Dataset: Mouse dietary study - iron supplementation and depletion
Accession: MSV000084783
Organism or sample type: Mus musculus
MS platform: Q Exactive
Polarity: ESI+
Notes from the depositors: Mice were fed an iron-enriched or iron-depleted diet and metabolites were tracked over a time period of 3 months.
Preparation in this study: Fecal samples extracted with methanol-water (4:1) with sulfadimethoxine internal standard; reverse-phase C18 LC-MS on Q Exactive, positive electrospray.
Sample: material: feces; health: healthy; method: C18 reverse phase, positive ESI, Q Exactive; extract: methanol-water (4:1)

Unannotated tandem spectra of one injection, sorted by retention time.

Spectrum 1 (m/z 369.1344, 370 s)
mz,intensity
92.0502,4
108.0446,6
156.0115,20
156.0772,20
218.0246,4
245.1032,7
305.1083,6
305.1383,5
311.0447,5
311.0808,100

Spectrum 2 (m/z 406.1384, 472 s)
mz,intensity
149.0449,31
167.0555,37
223.0637,100
225.0429,89
227.0221,18
281.0511,13
285.0098,5
297.0829,12
299.0616,68
355.0710,4

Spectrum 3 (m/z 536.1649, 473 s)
mz,intensity
91.0579,12
149.0449,23
167.0556,24
225.0434,6
239.0950,8
281.0509,21
299.0616,100
344.9767,14
359.0273,9
415.0347,17

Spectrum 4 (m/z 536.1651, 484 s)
mz,intensity
91.0580,9
149.0450,23
167.0555,24
239.0950,8
281.0513,22
283.0304,7
299.0618,100
344.9767,16
359.0291,10
415.0364,15

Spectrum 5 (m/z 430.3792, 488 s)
mz,intensity
136.0888,4
149.0963,7
164.0834,44
165.0912,100
166.0954,9
205.1222,14
219.1377,3
305.2657,6
305.2942,3
430.3806,91

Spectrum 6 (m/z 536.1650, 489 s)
mz,intensity
91.0580,9
149.0449,18
167.0555,22
239.0955,6
281.0510,19
299.0617,100
344.9765,13
359.0287,8
415.0376,12
503.1074,6

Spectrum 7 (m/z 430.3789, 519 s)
mz,intensity
136.0884,7
137.0963,4
149.0962,4
163.1120,4
164.0833,36
165.0910,100
166.0949,12
177.0914,4
205.1223,11
430.3800,94

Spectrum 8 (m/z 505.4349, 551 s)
mz,intensity
96.8930,4
164.0835,11
165.0905,14
166.0943,9
242.7849,4
374.3757,4
428.3639,7
429.3682,100

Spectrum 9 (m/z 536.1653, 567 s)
mz,intensity
91.0579,10
149.0451,17
167.0556,26
239.0949,7
281.0508,20
299.0619,100
344.9773,17
359.0295,8
415.0367,13
503.1039,7

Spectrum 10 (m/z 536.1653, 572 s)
mz,intensity
91.0580,12
149.0449,24
167.0554,27
239.0948,8
281.0511,22
283.0297,7
299.0617,100
344.9769,17
359.0287,10
415.0368,15

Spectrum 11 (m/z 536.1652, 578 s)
mz,intensity
91.0581,11
149.0449,22
167.0556,22
225.0428,7
239.0948,7
281.0508,17
299.0618,100
344.9770,13
359.0294,9
415.0361,16
